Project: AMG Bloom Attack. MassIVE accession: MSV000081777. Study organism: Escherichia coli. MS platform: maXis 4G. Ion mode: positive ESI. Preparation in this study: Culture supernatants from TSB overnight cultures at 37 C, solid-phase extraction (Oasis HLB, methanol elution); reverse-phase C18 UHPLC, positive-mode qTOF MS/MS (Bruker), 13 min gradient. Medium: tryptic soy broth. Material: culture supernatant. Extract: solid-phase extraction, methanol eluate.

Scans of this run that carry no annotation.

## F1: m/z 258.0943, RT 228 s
86.0588/100
98.0162/4
98.9404/4
109.0521/4
127.0587/15
129.9955/5
132.0223/8
132.0441/91
132.0707/6
133.0490/8
155.0134/4
181.0085/4
191.9230/5
203.0191/4
208.9748/4
210.9954/4
212.1165/6
213.0089/5

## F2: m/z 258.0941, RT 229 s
86.0585/81
87.0604/3
127.0563/17
132.0436/100
133.0484/7
212.1051/6

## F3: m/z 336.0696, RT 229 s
81.0348/4
85.0630/10
91.0140/6
118.0126/4
122.9921/14
134.0283/6
136.0162/100
137.0625/4
146.9785/8
155.0750/8
156.0788/5
164.9837/33
179.9998/4
181.0058/5
182.0016/79
183.0102/5
244.0539/4
290.0886/6

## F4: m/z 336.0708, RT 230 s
85.0630/7
91.0144/7
122.9906/19
136.0173/82
143.0551/10
164.9808/17
165.9863/8
182.0009/100
183.0007/14
185.0783/8
189.9807/8
209.0455/7
215.9695/7
234.8859/8
273.9404/11
292.9380/7
330.9767/9
334.0524/7

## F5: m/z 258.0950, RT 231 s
86.0597/53
95.0083/5
100.9008/4
127.0367/5
127.0580/26
128.0331/4
130.0456/5
131.9966/4
132.0434/100
133.0465/16
169.9901/5
188.9784/5
192.9133/5
198.0479/6
215.0596/6
228.0053/4
236.8604/5
244.9986/10

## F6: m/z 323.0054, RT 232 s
117.9463/9
129.9919/9
144.0252/9
144.9745/10
151.9921/8
176.0663/9
215.9896/8
220.9730/8
224.7459/9
236.9783/11
252.0080/8
276.9806/10
301.0361/13
309.8444/9
310.0690/10
316.0191/11
321.0300/12
323.0068/100

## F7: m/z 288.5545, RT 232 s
86.0601/51
110.0242/63
116.0201/41
120.0287/100
165.9861/13
166.0131/28
178.0136/16
178.0587/11
187.0172/10
192.9556/11
198.9556/13
223.0626/34
224.0543/10
224.9970/12
242.1476/16
245.0140/13
251.0381/42
287.0379/10

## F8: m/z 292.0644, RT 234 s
103.0086/5
120.0281/75
121.0329/7
127.0563/10
148.9954/4
166.0144/100
167.0190/13

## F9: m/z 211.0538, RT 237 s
86.0590/20
87.0611/2
98.0165/5
110.0219/2
114.0415/5
118.0011/2
123.0641/2
133.9507/1
138.0715/2
139.0750/2
150.9353/2
153.0385/2
154.0076/4
156.0103/2
170.0284/2
183.0697/7
184.0623/2
211.0543/100

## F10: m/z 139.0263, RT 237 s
80.0138/8
109.0294/20
121.0137/31
133.9534/9
139.0269/100

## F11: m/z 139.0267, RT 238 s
83.0113/6
93.0295/6
96.0233/7
98.0132/9
109.0298/14
120.9877/10
121.0111/9
128.8992/8
139.0278/100

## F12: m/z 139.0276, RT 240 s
94.0259/4
95.0238/8
95.0422/6
109.0273/16
111.0134/7
117.9148/10
119.9078/6
121.0207/41
122.0167/7
131.8934/7
139.0289/100

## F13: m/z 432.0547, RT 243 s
82.9894/4
91.0146/4
107.0407/13
108.0436/4
110.9992/8
116.0208/4
119.0358/100
120.0380/20
133.0103/4
135.0220/36
147.0009/6
187.0348/3
280.9608/4
281.0204/15
283.1814/4
296.9760/4
415.0399/11
416.0438/5

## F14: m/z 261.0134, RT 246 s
80.9025/8
86.0588/8
98.0150/10
107.0045/19
110.0167/9
113.0151/8
114.0451/10
120.0303/16
135.9885/8
136.0191/27
155.0175/12
159.0509/9
161.9336/8
188.0274/11
190.9097/13
222.9143/12
233.0349/9
261.0131/100

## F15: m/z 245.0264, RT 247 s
84.9233/10
86.0610/10
120.0312/39
124.0340/9
127.0515/9
154.0086/11
160.0202/9
161.9412/9
175.9884/11
180.9516/9
181.0168/14
183.2117/13
191.9522/15
197.0440/9
202.0023/9
217.0567/9
224.9426/17
245.0280/100

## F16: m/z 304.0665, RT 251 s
84.9951/6
85.0658/15
104.0088/31
104.9932/7
120.9730/7
130.0088/8
132.9764/22
134.9746/7
137.0745/8
149.9948/100
210.0966/8
227.0315/8
231.8326/11
256.0837/13
256.1164/7
257.0909/16
260.9972/7
296.3493/7

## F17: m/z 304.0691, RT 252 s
81.0357/6
104.0082/17
120.0152/4
132.9754/8
141.0084/4
149.9962/100
150.9917/4
155.0779/15
166.0171/4
176.9913/5
190.9438/5
221.9381/5
245.0172/5
256.0854/9
257.0882/5
261.0023/5
302.0643/5
302.1747/4

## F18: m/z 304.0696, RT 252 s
86.9901/10
104.0080/15
106.0178/9
127.0329/9
132.0252/11
132.9753/16
135.9143/9
149.9953/100
155.0764/27
156.0924/15
162.0437/12
169.9189/9
236.0284/11
239.1980/16
247.0738/14
256.0760/18
261.0060/9
278.8195/12

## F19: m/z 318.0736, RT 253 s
81.0373/8
85.0293/7
104.0197/5
120.0314/61
121.0354/12
135.0605/14
148.9880/6
158.8582/6
166.0178/100
183.0469/6
202.9708/5
208.0247/6
217.8931/5
264.0455/6
271.9875/6
272.0939/6
274.0166/7
296.9657/6

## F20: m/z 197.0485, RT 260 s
80.9138/5
97.0442/5
109.0578/6
118.8943/4
123.0323/6
124.0602/10
125.0223/5
141.0829/9
142.0219/4
154.0123/25
154.0454/5
155.0642/4
169.0630/17
173.0733/7
174.9034/6
175.9279/5
195.0362/4
197.0494/100

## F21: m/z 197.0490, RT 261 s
98.0183/13
113.9838/3
140.8940/3
141.0784/4
148.0324/7
154.9860/4
156.0105/5
161.0033/6
165.0123/3
169.0582/5
170.0464/4
173.0651/3
174.0709/2
174.8966/2
178.0304/3
182.0053/2
190.8875/4
197.0484/100

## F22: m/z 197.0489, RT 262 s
83.0453/4
87.0036/4
98.0188/9
100.0379/3
119.9026/6
124.0630/11
126.9017/4
127.0406/3
136.9071/4
141.0821/7
152.0256/4
154.0129/3
161.9909/4
163.0580/4
169.0669/21
173.0645/10
179.0706/4
197.0487/100

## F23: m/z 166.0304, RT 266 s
84.9233/33
84.9586/10
102.9305/10
104.9921/8
119.9743/10
120.0332/10
122.0109/5
124.0381/100
134.0293/7
139.0319/8
149.0470/10
166.0331/66

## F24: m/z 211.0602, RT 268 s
86.0303/3
86.0621/19
98.0209/7
100.9473/3
114.0494/3
127.0369/2
135.0650/3
138.0688/4
151.0603/2
151.8784/2
152.0214/2
154.0059/4
155.0966/3
183.0775/14
184.0800/2
184.9938/2
197.9265/3
211.0609/100

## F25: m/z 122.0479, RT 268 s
105.0278/100
106.0317/13
122.0492/23

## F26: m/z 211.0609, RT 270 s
84.9264/5
86.0618/18
88.9138/3
98.0217/24
99.9860/4
114.0533/5
117.0236/4
133.9169/4
138.0791/4
148.0309/4
154.0150/15
155.0931/5
161.9447/3
163.0033/3
169.1015/4
183.0798/7
197.0033/4
211.0600/100

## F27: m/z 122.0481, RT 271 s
79.0231/12
105.0283/100
106.0284/7
122.0481/37

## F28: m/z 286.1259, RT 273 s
85.0682/5
86.0631/80
87.0595/5
110.0264/9
132.0486/100
133.0520/7
134.0568/6
155.0851/16
183.0789/5
193.0580/5
223.0616/5
228.1312/5
240.1503/7
241.0294/5
251.0483/9
260.8900/8
274.0100/7
286.1240/16

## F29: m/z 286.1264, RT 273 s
83.0271/4
85.0686/9
86.0626/68
95.0467/9
100.0070/5
102.0193/4
110.0316/10
116.0258/9
132.0505/100
155.0827/10
159.9686/6
178.0556/4
179.9562/8
201.9777/4
224.9578/4
242.8065/4
251.0534/4
268.1118/6

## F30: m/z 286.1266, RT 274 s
84.0110/10
84.9286/9
86.0639/71
95.0467/9
110.0292/9
116.0241/9
132.0287/11
132.0498/100
133.0505/28
155.0897/9
178.0687/19
215.0992/15
251.0464/23
262.9967/12
264.8383/8
267.0112/11
283.9949/8
284.0115/9

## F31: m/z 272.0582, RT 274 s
93.0216/12
102.0122/10
115.0117/9
124.0349/13
125.0438/11
133.9606/9
155.9994/11
157.0251/36
158.0330/10
170.0328/15
171.0405/13
172.9666/10
197.0317/10
211.0026/11
214.9999/10
226.0663/19
258.0398/11
272.0587/100

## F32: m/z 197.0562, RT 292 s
74.9048/4
98.0219/16
104.9122/3
118.8985/3
123.0694/3
124.0707/3
138.0056/2
141.0862/10
152.0053/5
154.0195/11
154.0554/5
154.8865/3
169.0652/15
172.8673/3
173.9104/3
179.1147/3
191.8796/3
197.0569/100

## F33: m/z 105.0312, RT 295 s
79.0265/19
103.0179/12
103.0638/4
105.0317/100

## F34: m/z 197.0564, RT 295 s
99.0272/4
100.0376/4
123.8691/4
124.0625/8
125.9189/3
133.9082/6
149.9048/3
150.0499/4
154.0163/9
154.0379/5
155.0130/4
161.0557/2
161.9491/3
169.0697/12
170.0773/4
172.9121/3
179.9859/2
197.0575/100

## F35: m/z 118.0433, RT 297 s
94.9129/13
104.9007/10
112.9119/2
118.0431/100

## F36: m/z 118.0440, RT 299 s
74.9100/3
76.9025/3
77.8956/6
94.9078/10
112.9126/3
114.9385/4
118.0441/100

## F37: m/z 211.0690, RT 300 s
86.0654/12
96.0464/2
98.0266/2
121.0356/2
124.0453/2
133.9273/2
138.0748/7
151.9302/2
154.0214/3
154.0372/1
155.1183/2
168.0146/5
173.0620/2
183.0859/4
187.0135/2
187.9244/2
192.0648/2
211.0684/100

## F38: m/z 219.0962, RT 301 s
123.0349/7
129.0212/11
134.0084/5
135.0285/12
137.8744/12
151.9677/8
161.9547/13
189.0452/11
190.0319/8
193.9935/9
197.1950/10
202.0497/8
204.0200/7
219.0950/100

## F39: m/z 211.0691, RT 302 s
86.0645/23
87.0691/8
98.0258/11
114.0057/3
135.0430/4
138.0798/6
152.0517/3
154.0208/8
154.0713/3
155.0265/3
161.9433/3
164.8714/4
178.0460/3
187.0105/3
193.0754/4
194.0493/5
199.9823/4
211.0689/100

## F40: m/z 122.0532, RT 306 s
105.0326/100
106.0356/3
122.0528/15

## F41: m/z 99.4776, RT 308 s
87.9734/47
87.9915/36
95.8645/9
96.9734/100
97.0904/11
97.9761/19

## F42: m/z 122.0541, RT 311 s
105.0332/100
106.0378/4
122.0539/18

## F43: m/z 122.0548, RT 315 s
105.0342/100
106.0372/7
122.0552/27

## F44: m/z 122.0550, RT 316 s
105.0340/100
106.0373/4
122.0551/19

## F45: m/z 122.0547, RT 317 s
103.0186/6
105.0345/100
106.0373/10
122.0560/29

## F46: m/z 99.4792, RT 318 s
87.9751/24
87.9954/11
88.9735/11
92.9703/11
96.9770/100
96.9970/14

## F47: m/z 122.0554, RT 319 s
105.0345/100
122.0545/23

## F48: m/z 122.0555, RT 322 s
79.0295/6
103.0209/7
105.0342/100
106.0382/10
118.9927/4
122.0557/34

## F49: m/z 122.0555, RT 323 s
79.0280/9
105.0088/3
105.0351/100
106.0365/4
122.0551/25

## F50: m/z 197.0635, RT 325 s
98.0269/15
100.0437/6
118.9304/4
125.0714/4
137.0254/3
151.0544/6
154.0256/10
163.0086/6
169.0852/6
179.0212/5
182.9951/5
190.9106/5
197.0653/100

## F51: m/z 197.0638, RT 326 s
98.0295/11
124.0483/4
124.0732/18
150.0601/4
152.0595/4
154.0192/14
155.0401/8
169.0781/8
169.1622/5
173.0204/6
197.0638/100

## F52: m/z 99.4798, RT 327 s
78.9727/5
78.9923/8
82.0381/7
87.9748/15
95.9761/10
96.9781/100
97.9724/46

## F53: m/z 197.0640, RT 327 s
86.0310/5
97.0430/6
98.0240/15
112.0699/6
115.9646/6
119.9206/5
124.0717/8
125.9236/7
140.9066/7
152.0239/6
152.0562/6
153.9041/4
154.0218/19
169.0742/17
172.9170/6
180.0409/6
197.0654/100

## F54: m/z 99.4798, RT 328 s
86.9796/33
87.9728/6
95.9664/10
96.9774/100
96.9934/51

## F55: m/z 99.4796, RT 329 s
78.9969/36
87.9897/12
88.9681/11
92.9170/48
96.9863/100
97.0514/26
97.1274/31

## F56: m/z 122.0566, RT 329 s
79.0275/5
103.0209/5
105.0353/100
106.0401/4
122.0570/13

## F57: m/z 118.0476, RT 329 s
116.9282/3
117.8939/2
117.9216/10
117.9440/2
118.0079/3
118.0482/100
118.0896/2

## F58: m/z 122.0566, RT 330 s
103.0216/4
105.0353/100
106.0383/4
122.0541/22

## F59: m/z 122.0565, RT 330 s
79.0274/5
105.0357/100
106.0406/7
122.0556/14

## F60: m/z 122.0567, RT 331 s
103.0220/4
105.0353/100
106.0533/3
122.0574/26

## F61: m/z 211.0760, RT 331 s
86.0657/17
98.0231/5
105.0371/3
114.0496/2
153.0303/3
154.0273/9
165.0847/5
168.0233/6
179.9977/3
183.0872/6
184.1008/2
211.0766/100

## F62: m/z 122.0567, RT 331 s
79.0287/6
105.0355/100
106.0392/7
122.0567/29

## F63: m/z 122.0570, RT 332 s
105.0364/100
106.0389/6
122.0558/13

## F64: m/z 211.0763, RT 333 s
86.0690/15
98.0278/6
98.0639/2
99.0225/2
110.0494/2
114.0511/4
119.0152/2
138.0855/3
148.9107/2
154.0238/8
181.9876/2
182.9533/3
183.0947/4
186.9093/2
187.9371/3
193.0664/2
196.0348/2
211.0764/100

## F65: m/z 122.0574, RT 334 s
105.0362/100
106.0397/15
122.0580/28

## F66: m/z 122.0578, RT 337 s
79.0302/4
103.0286/3
105.0362/100
122.0580/37

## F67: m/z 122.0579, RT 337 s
105.0364/100
122.0575/24

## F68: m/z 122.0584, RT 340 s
79.0293/5
83.0329/4
104.9977/3
105.0136/4
105.0361/100
122.0578/29

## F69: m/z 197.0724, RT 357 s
97.9589/6
98.0319/12
100.0466/5
124.0667/6
125.0432/7
136.0397/5
141.0958/5
152.0137/7
154.0281/12
154.0497/3
170.0896/12
180.0543/6
188.9841/4
197.0714/100

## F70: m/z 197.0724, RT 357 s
91.9382/5
98.0227/7
100.0461/8
113.8875/5
116.9398/5
124.0789/12
137.0312/4
139.9458/5
141.0959/6
149.9186/4
154.0327/27
164.8486/3
169.0755/6
169.0972/10
173.9360/8
174.9380/5
184.9943/4
197.0701/100

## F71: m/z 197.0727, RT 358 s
98.0312/21
99.0377/7
100.0458/9
114.9486/9
115.0787/7
119.9149/8
124.0760/12
138.0437/8
152.9367/8
153.1001/11
154.0307/16
155.0350/9
166.0492/8
169.0518/9
169.0840/24
181.0238/8
182.0312/12
197.0722/100

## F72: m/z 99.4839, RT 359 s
78.9762/12
87.9809/45
88.9993/10
89.9096/6
92.9242/5
96.9830/100
97.9800/22

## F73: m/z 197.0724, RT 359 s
86.0634/7
98.0329/17
111.9967/7
114.9245/4
121.9862/6
124.0763/10
125.0232/5
136.9210/6
141.1030/7
153.0197/13
154.0294/20
155.0393/7
156.0651/7
156.9150/4
169.0832/10
174.9185/10
197.0733/100

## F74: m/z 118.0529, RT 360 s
76.9108/14
94.9107/3
96.9838/4
118.0535/100
